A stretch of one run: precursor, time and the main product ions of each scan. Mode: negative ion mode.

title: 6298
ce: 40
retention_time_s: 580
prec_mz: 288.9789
mass: [174.9846, 201.0719, 202.0788, 203.0877, 219.0820]
RelativeIntensity: [2, 100, 65, 27, 3]

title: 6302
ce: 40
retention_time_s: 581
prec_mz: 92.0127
mass: [65.0150, 66.0100, 67.9519]
RelativeIntensity: [36, 100, 18]

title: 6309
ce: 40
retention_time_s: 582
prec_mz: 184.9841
mass: [53.9974, 71.6797, 84.7866, 107.8120, 150.4814, 154.5984]
RelativeIntensity: [73, 80, 79, 74, 73, 100]

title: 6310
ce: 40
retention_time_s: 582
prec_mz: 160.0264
mass: [57.0264, 66.0101, 90.0103, 117.0218, 118.0171, 133.0276, 160.0237]
RelativeIntensity: [4, 21, 8, 5, 13, 100, 8]

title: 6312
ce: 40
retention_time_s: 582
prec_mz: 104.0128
mass: [59.4672, 70.4120, 87.7299, 92.2380, 93.1111, 104.0134]
RelativeIntensity: [5, 4, 3, 4, 3, 100]

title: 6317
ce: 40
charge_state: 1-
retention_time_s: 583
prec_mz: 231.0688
mass: [201.0480, 201.0720, 202.0788, 202.9754, 203.0880, 219.0822, 231.0695]
RelativeIntensity: [3, 100, 57, 2, 25, 2, 4]

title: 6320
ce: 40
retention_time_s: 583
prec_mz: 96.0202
mass: [52.3482, 64.9873, 96.0207]
RelativeIntensity: [2, 2, 100]

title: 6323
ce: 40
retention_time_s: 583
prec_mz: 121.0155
mass: [66.9986, 121.0162]
RelativeIntensity: [11, 100]

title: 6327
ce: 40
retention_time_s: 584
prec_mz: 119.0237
mass: [50.9318, 66.0101, 92.0134, 93.0213]
RelativeIntensity: [8, 100, 34, 33]

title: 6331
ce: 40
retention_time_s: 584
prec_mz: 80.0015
mass: [80.0019]
RelativeIntensity: [100]

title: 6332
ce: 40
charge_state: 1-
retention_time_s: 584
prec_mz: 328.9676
mass: [88.0067, 112.9860, 120.0520, 159.8108, 162.9832, 201.0719, 202.0788, 203.0878, 262.9757]
RelativeIntensity: [2, 2, 2, 2, 3, 100, 58, 33, 3]

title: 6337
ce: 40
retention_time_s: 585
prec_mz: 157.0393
mass: [63.0912, 78.2384, 81.5019, 119.4791, 157.0405]
RelativeIntensity: [19, 17, 21, 18, 100]

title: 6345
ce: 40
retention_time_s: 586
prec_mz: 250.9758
mass: [84.9913, 201.0720, 202.0788, 203.0877, 219.0835]
RelativeIntensity: [2, 100, 52, 27, 2]

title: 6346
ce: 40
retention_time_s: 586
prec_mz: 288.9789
mass: [174.9844, 201.0727, 202.0788, 203.0882, 211.9987]
RelativeIntensity: [3, 100, 64, 34, 2]

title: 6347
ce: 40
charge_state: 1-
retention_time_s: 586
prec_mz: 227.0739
mass: [201.0719, 202.0788, 203.0878, 219.0802, 227.0748]
RelativeIntensity: [100, 54, 31, 2, 2]

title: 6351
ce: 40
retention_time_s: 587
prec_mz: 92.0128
mass: [58.9183, 65.0150, 66.0100]
RelativeIntensity: [17, 35, 100]

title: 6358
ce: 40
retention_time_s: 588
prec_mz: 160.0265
mass: [66.0103, 108.0328, 117.0222, 118.0177, 122.1149, 133.0280]
RelativeIntensity: [20, 5, 6, 9, 4, 100]

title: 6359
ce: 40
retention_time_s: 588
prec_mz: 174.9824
mass: [72.7169, 101.4000, 108.9913, 174.9835]
RelativeIntensity: [40, 39, 95, 100]

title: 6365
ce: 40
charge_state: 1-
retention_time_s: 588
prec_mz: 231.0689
mass: [201.0721, 202.0788, 203.0875, 231.0686]
RelativeIntensity: [100, 58, 30, 17]

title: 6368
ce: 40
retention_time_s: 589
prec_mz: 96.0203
mass: [58.9733, 63.3665, 76.2574, 96.0205]
RelativeIntensity: [2, 2, 2, 100]

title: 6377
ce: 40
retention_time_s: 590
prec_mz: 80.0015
mass: [50.7879, 54.2292, 55.4983, 73.8504, 80.0017]
RelativeIntensity: [18, 17, 17, 16, 100]

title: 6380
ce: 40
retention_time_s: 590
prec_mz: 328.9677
mass: [131.9642, 162.9834, 201.0714, 202.0781, 203.0856]
RelativeIntensity: [11, 18, 100, 69, 29]

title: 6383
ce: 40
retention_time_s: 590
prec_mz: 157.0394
mass: [64.7789, 99.0858, 133.7941, 157.0399]
RelativeIntensity: [23, 25, 23, 100]

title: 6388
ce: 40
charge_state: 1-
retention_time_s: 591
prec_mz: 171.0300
mass: [66.0098, 66.5826, 71.3047, 80.8433, 91.3162, 120.2128, 145.0271]
RelativeIntensity: [100, 38, 36, 34, 35, 48, 58]

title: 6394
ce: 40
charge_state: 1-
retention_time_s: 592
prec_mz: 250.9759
mass: [84.9911, 115.8474, 201.0721, 202.0788, 202.9786, 203.0883, 219.0828]
RelativeIntensity: [3, 3, 100, 65, 2, 32, 4]

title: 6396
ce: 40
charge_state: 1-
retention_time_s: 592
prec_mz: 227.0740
mass: [201.0719, 202.0788, 203.0875, 219.0824]
RelativeIntensity: [100, 59, 29, 4]

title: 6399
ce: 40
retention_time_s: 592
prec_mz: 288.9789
mass: [184.0658, 201.0718, 202.0788, 203.0873, 219.0831, 253.3049]
RelativeIntensity: [2, 100, 67, 32, 4, 2]

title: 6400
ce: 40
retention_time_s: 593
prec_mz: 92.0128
mass: [53.3312, 65.0146, 66.0099]
RelativeIntensity: [23, 26, 100]

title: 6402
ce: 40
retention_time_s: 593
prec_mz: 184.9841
mass: [60.1491, 63.4484, 85.1558, 92.0010, 127.1446, 150.2202]
RelativeIntensity: [84, 88, 79, 84, 90, 100]

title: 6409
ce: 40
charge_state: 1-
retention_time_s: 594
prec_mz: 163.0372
mass: [73.8746, 108.0323, 124.1649, 135.0438]
RelativeIntensity: [35, 54, 33, 100]

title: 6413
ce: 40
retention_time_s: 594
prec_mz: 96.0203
mass: [69.0092, 79.7901, 85.2902, 96.0206]
RelativeIntensity: [3, 3, 2, 100]

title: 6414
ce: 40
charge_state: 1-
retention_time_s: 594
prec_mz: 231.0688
mass: [137.0921, 140.1610, 201.0720, 202.0788, 203.0879, 231.0699]
RelativeIntensity: [2, 2, 100, 54, 28, 4]

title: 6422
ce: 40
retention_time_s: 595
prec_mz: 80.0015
mass: [80.0019]
RelativeIntensity: [100]

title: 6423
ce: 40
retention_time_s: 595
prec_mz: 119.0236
mass: [66.0101, 92.0136, 92.0260, 93.0212]
RelativeIntensity: [100, 31, 16, 25]

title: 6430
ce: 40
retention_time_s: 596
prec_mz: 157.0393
mass: [69.7027, 81.8150, 129.0091, 153.7334, 157.0407]
RelativeIntensity: [22, 22, 21, 24, 100]

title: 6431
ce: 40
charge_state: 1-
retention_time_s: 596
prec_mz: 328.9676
mass: [162.9827, 201.0473, 201.0722, 202.0788, 203.0883]
RelativeIntensity: [3, 4, 100, 55, 31]

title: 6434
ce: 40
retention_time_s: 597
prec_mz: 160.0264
mass: [66.0101, 95.9778, 118.0164, 133.0274]
RelativeIntensity: [25, 15, 19, 100]

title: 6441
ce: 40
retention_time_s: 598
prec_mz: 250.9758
mass: [84.9916, 100.1069, 176.0086, 201.0725, 202.0788, 203.0884, 219.0829]
RelativeIntensity: [4, 2, 2, 100, 65, 35, 3]

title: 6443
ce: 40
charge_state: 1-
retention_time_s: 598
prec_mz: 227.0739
mass: [201.0722, 202.0788, 203.0880, 219.0834]
RelativeIntensity: [100, 61, 31, 3]

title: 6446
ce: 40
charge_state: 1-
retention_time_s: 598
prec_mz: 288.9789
mass: [201.0723, 201.0967, 202.0788, 203.0884, 269.1292]
RelativeIntensity: [100, 3, 60, 29, 2]

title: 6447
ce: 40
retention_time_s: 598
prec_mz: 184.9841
mass: [54.6414, 67.3231, 118.9939, 148.5366, 184.9861]
RelativeIntensity: [48, 41, 100, 52, 95]

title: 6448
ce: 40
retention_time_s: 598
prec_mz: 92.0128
mass: [65.0151, 66.0101, 78.2571]
RelativeIntensity: [29, 100, 16]

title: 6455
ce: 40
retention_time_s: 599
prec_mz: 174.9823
mass: [53.2326, 55.8056, 64.6205, 65.5505, 72.5354, 73.1791, 81.5114, 84.7771, 108.9916, 150.6902, 174.9836]
RelativeIntensity: [35, 41, 39, 31, 33, 37, 38, 33, 100, 35, 57]

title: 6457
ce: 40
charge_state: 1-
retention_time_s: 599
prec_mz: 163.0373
mass: [81.0966, 120.0324, 134.9884, 135.0434]
RelativeIntensity: [42, 84, 72, 100]

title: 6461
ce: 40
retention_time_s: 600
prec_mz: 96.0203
mass: [60.4950, 91.5370, 96.0208]
RelativeIntensity: [2, 2, 100]

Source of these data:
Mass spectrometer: Thermo Orbitrap Exploris 120
Run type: pooled QC
Sample: chromatography: HILIC; Atlantis Premier BEH Z-HILIC Column (2.1 × 100 mm, 1.7 μm); material: Colon
Title: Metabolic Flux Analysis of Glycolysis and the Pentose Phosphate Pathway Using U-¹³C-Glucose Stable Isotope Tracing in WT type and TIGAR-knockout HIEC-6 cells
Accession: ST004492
